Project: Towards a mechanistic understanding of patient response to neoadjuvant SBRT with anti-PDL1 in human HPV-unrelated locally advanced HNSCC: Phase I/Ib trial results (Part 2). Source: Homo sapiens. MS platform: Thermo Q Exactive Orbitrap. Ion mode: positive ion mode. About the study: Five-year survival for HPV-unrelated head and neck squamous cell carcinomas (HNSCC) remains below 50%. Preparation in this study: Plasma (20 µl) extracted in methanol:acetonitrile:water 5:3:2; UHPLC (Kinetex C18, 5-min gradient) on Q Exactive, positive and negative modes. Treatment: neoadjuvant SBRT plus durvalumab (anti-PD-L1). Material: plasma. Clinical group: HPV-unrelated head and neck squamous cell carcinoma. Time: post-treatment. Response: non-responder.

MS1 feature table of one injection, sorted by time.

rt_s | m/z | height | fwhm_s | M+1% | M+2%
49 | 645.100 | 4.1e4 | 5 | - | -
49 | 87.092 | 3.0e5 | 4 | - | -
49 | 116.107 | 2.3e5 | 7 | - | -
49 | 99.092 | 2.0e5 | 5 | - | -
49 | 640.106 | 1.6e5 | 10 | - | -
49 | 106.086 | 1.6e5 | 3 | - | -
49 | 89.071 | 1.6e5 | 2 | - | -
49 | 115.086 | 1.4e5 | 11 | - | -
49 | 928.194 | 1.1e5 | 9 | - | -
49 | 112.024 | 7.6e4 | 2 | - | -
49 | 120.102 | 6.5e4 | 3 | - | -
49 | 185.153 | 5.3e4 | 2 | - | -
49 | 101.107 | 4.8e4 | 4 | - | -
49 | 107.518 | 6.0e4 | 5 | - | -
49 | 142.967 | 3.7e4 | 3 | - | -
50 | 134.117 | 1.2e5 | 5 | - | -
50 | 72.044 | 5.7e4 | 12 | - | -
50 | 130.988 | 1.2e5 | 10 | - | -
50 | 178.090 | 4.2e4 | 3 | - | -
50 | 89.008 | 2.5e4 | 2 | - | -
50 | 369.041 | 7.7e4 | 6 | - | -
50 | 126.055 | 5.7e4 | 2 | - | -
50 | 103.058 | 5.0e4 | 7 | - | -
50 | 203.066 | 3.7e4 | 6 | - | -
51 | 356.009 | 8.9e4 | 9 | - | -
51 | 98.096 | 7.5e4 | 14 | - | -
51 | 176.055 | 7.1e4 | 10 | - | -
51 | 186.993 | 5.5e4 | 10 | - | -
51 | 195.088 | 4.1e4 | 2 | - | -
51 | 249.096 | 3.1e4 | 2 | - | -
51 | 134.039 | 1.2e5 | 7 | - | -
51 | 955.197 | 6.2e4 | 8 | - | -
51 | 157.086 | 6.0e4 | 5 | - | -
51 | 214.988 | 5.1e4 | 6 | - | -
51 | 146.117 | 4.1e4 | 3 | - | -
51 | 96.515 | 9.9e4 | 6 | - | -
51 | 127.979 | 7.3e4 | 5 | - | -
51 | 293.512 | 5.8e4 | 4 | - | -
51 | 179.093 | 5.3e4 | 2 | - | -
51 | 70.013 | 4.9e4 | 4 | - | -
51 | 122.060 | 4.3e4 | 7 | - | -
51 | 185.116 | 3.8e4 | 1 | - | -
52 | 123.055 | 1.2e5 | 4 | - | -
52 | 143.070 | 5.5e4 | 6 | - | -
52 | 101.011 | 3.5e4 | 3 | - | -
52 | 229.154 | 1.4e5 | 4 | - | -
52 | 148.043 | 8.1e4 | 3 | - | -
52 | 132.085 | 5.7e4 | 5 | - | -
52 | 176.983 | 4.1e4 | 4 | - | -
52 | 97.040 | 3.2e4 | 3 | - | -
52 | 148.097 | 3.4e5 | 2 | - | -
52 | 133.032 | 2.3e5 | 2 | - | -
52 | 108.023 | 1.3e5 | 11 | - | -
52 | 112.519 | 9.5e4 | 3 | - | -
52 | 192.069 | 8.7e4 | 2 | - | -
52 | 388.020 | 7.7e4 | 9 | - | -
52 | 129.018 | 6.9e4 | 4 | - | -
52 | 132.048 | 5.2e4 | 7 | - | -
52 | 107.019 | 5.2e4 | 5 | - | -
52 | 83.085 | 4.9e4 | 3 | - | -
52 | 736.077 | 4.4e4 | 4 | - | -
52 | 220.051 | 4.4e4 | 3 | - | -
52 | 139.112 | 3.1e4 | 2 | - | -
52 | 241.154 | 2.8e4 | 2 | - | -
53 | 165.055 | 3.1e5 | 4 | - | -
53 | 123.044 | 1.3e5 | 7 | - | -
53 | 352.016 | 1.3e5 | 18 | - | -
53 | 193.034 | 9.7e4 | 4 | - | -
53 | 229.012 | 9.0e4 | 3 | - | -
53 | 187.985 | 6.0e4 | 5 | - | -
53 | 289.981 | 5.6e4 | 9 | - | -
53 | 675.079 | 5.1e4 | 9 | - | -
53 | 85.078 | 3.9e4 | 11 | - | -
53 | 173.128 | 3.6e4 | 3 | - | -
53 | 147.044 | 6.7e4 | 2 | - | -
53 | 196.091 | 5.9e4 | 6 | - | -
53 | 79.018 | 5.8e4 | 28 | - | -
53 | 580.094 | 5.3e4 | 21 | - | -
53 | 138.980 | 3.6e4 | 7 | - | -
53 | 175.985 | 3.6e4 | 4 | - | -
53 | 219.047 | 2.9e5 | 54 | - | -
53 | 629.104 | 2.1e5 | 13 | 35 | -
53 | 636.104 | 1.6e5 | 14 | 29 | -
53 | 145.134 | 1.3e5 | 6 | - | -
53 | 391.283 | 7.7e4 | 56 | - | -
53 | 115.075 | 6.8e4 | 57 | - | -
53 | 283.262 | 6.7e4 | 55 | - | -
53 | 406.030 | 6.4e4 | 11 | - | -
53 | 199.169 | 5.7e4 | 5 | - | -
53 | 538.035 | 5.6e4 | 4 | - | -
53 | 205.064 | 5.5e4 | 2 | - | -
53 | 175.024 | 5.4e4 | 5 | - | -
53 | 697.023 | 5.3e4 | 7 | - | -
53 | 157.122 | 3.5e4 | 6 | - | -
54 | 694.019 | 1.2e5 | 8 | - | -
54 | 386.990 | 8.7e4 | 15 | - | -
54 | 345.018 | 7.0e4 | 13 | - | -
54 | 151.112 | 6.3e4 | 55 | - | -
54 | 128.107 | 6.2e4 | 24 | - | -
54 | 655.126 | 4.9e4 | 3 | - | -
54 | 357.007 | 4.7e4 | 5 | - | -
54 | 142.086 | 4.7e4 | 18 | - | -
54 | 137.079 | 4.6e4 | 8 | - | -
54 | 389.987 | 4.0e4 | 2 | - | -
54 | 155.070 | 3.8e4 | 7 | - | -
54 | 159.083 | 3.8e4 | 7 | - | -
54 | 443.986 | 8.9e4 | 18 | - | -
54 | 101.060 | 8.0e4 | 20 | - | -
54 | 676.075 | 6.7e4 | 4 | - | -
54 | 101.096 | 4.1e4 | 5 | - | -
54 | 174.012 | 9.6e4 | 12 | - | -
54 | 160.133 | 6.2e4 | 22 | - | -
54 | 133.097 | 5.4e4 | 2 | - | -
54 | 169.097 | 4.4e4 | 2 | - | -
54 | 160.080 | 4.3e4 | 6 | - | -
54 | 111.091 | 4.3e4 | 5 | - | -
55 | 696.019 | 8.4e4 | 6 | - | -
55 | 158.154 | 6.3e4 | 57 | - | -
55 | 310.022 | 4.6e4 | 15 | - | -
55 | 172.004 | 4.0e4 | 8 | - | -
55 | 241.215 | 3.5e4 | 5 | - | -
55 | 69.070 | 5.0e4 | 12 | - | -
56 | 324.001 | 4.7e4 | 15 | - | -
56 | 179.093 | 4.2e4 | 7 | - | -
56 | 78.999 | 7.6e4 | 20 | - | -
56 | 156.077 | 4.2e4 | 2 | - | -
56 | 493.965 | 3.3e4 | 3 | - | -
56 | 101.011 | 7.2e4 | 5 | - | -
56 | 87.080 | 7.1e4 | 56 | - | -
56 | 255.231 | 6.5e4 | 52 | - | -
56 | 699.022 | 6.2e4 | 14 | - | -
56 | 698.024 | 6.0e4 | 16 | - | -
56 | 215.128 | 6.0e4 | 25 | - | -
56 | 169.086 | 4.6e4 | 7 | - | -
56 | 70.013 | 4.5e4 | 3 | - | -
56 | 124.039 | 3.5e4 | 5 | - | -
56 | 119.049 | 3.4e4 | 2 | - | -
56 | 199.180 | 3.1e4 | 2 | - | -
56 | 213.185 | 2.8e4 | 3 | - | -
57 | 112.520 | 1.2e5 | 4 | - | -
57 | 196.024 | 6.0e4 | 8 | - | -
57 | 127.075 | 5.8e4 | 10 | - | -
57 | 87.044 | 5.1e4 | 53 | - | -
57 | 158.081 | 4.6e4 | 53 | - | -
57 | 182.022 | 4.5e4 | 3 | - | -
57 | 339.037 | 4.4e4 | 4 | - | -
57 | 102.508 | 4.4e4 | 2 | - | -
57 | 137.964 | 4.1e4 | 15 | - | -
57 | 244.498 | 3.5e4 | 2 | - | -
57 | 128.019 | 4.2e4 | 1 | - | -
57 | 140.082 | 3.9e4 | 12 | - | -
57 | 99.080 | 3.6e4 | 16 | - | -
57 | 214.988 | 3.2e4 | 2 | - | -
57 | 116.524 | 6.7e4 | 3 | - | -
57 | 121.023 | 5.9e4 | 8 | - | -
57 | 138.480 | 4.9e4 | 8 | - | -
57 | 172.152 | 3.9e4 | 5 | - | -
58 | 104.107 | 3.4e5 | 24 | - | -
58 | 143.118 | 1.2e5 | 22 | - | -
58 | 128.118 | 5.6e4 | 8 | - | -
58 | 92.071 | 5.0e4 | 10 | - | -
58 | 130.123 | 4.2e4 | 4 | - | -
58 | 307.082 | 3.0e4 | 2 | - | -
58 | 138.055 | 2.9e4 | 5 | - | -
59 | 112.519 | 1.3e5 | 6 | - | -
59 | 354.284 | 4.7e4 | 51 | - | -
59 | 691.010 | 7.2e4 | 15 | - | -
60 | 302.019 | 3.3e5 | 34 | 13 | -
60 | 113.060 | 6.1e4 | 57 | - | -
60 | 387.989 | 5.4e4 | 14 | - | -
60 | 139.087 | 4.5e4 | 6 | - | -
60 | 252.943 | 3.9e4 | 12 | - | -
60 | 190.978 | 3.3e4 | 3 | - | -
60 | 146.980 | 3.0e4 | 3 | - | -
60 | 135.970 | 7.5e4 | 49 | - | -
60 | 97.991 | 5.4e4 | 20 | - | -
60 | 201.972 | 4.0e4 | 9 | - | -
60 | 195.088 | 3.4e4 | 4 | - | -
60 | 695.017 | 2.0e5 | 15 | - | -
60 | 100.014 | 1.4e5 | 51 | - | -
60 | 708.038 | 1.1e5 | 9 | - | -
60 | 83.068 | 7.0e4 | 24 | - | -
60 | 692.019 | 6.2e4 | 11 | - | -
60 | 538.035 | 4.5e4 | 7 | - | -
60 | 244.997 | 4.4e4 | 15 | - | -
60 | 125.096 | 4.3e4 | 13 | - | -
60 | 117.980 | 3.9e4 | 4 | - | -
60 | 127.087 | 3.9e4 | 6 | - | -
60 | 128.019 | 3.9e4 | 2 | - | -
60 | 300.024 | 3.4e4 | 4 | - | -
60 | 132.085 | 3.2e4 | 3 | - | -
61 | 120.026 | 9.6e4 | 8 | - | -
61 | 163.075 | 4.6e4 | 13 | - | -
61 | 96.044 | 4.0e4 | 11 | - | -
61 | 676.075 | 4.0e4 | 6 | - | -
61 | 363.997 | 3.5e4 | 4 | - | -
61 | 83.085 | 3.0e4 | 20 | - | -
61 | 175.511 | 3.2e5 | 18 | - | -
61 | 445.968 | 3.7e4 | 2 | - | -
61 | 488.960 | 8.7e4 | 31 | - | -
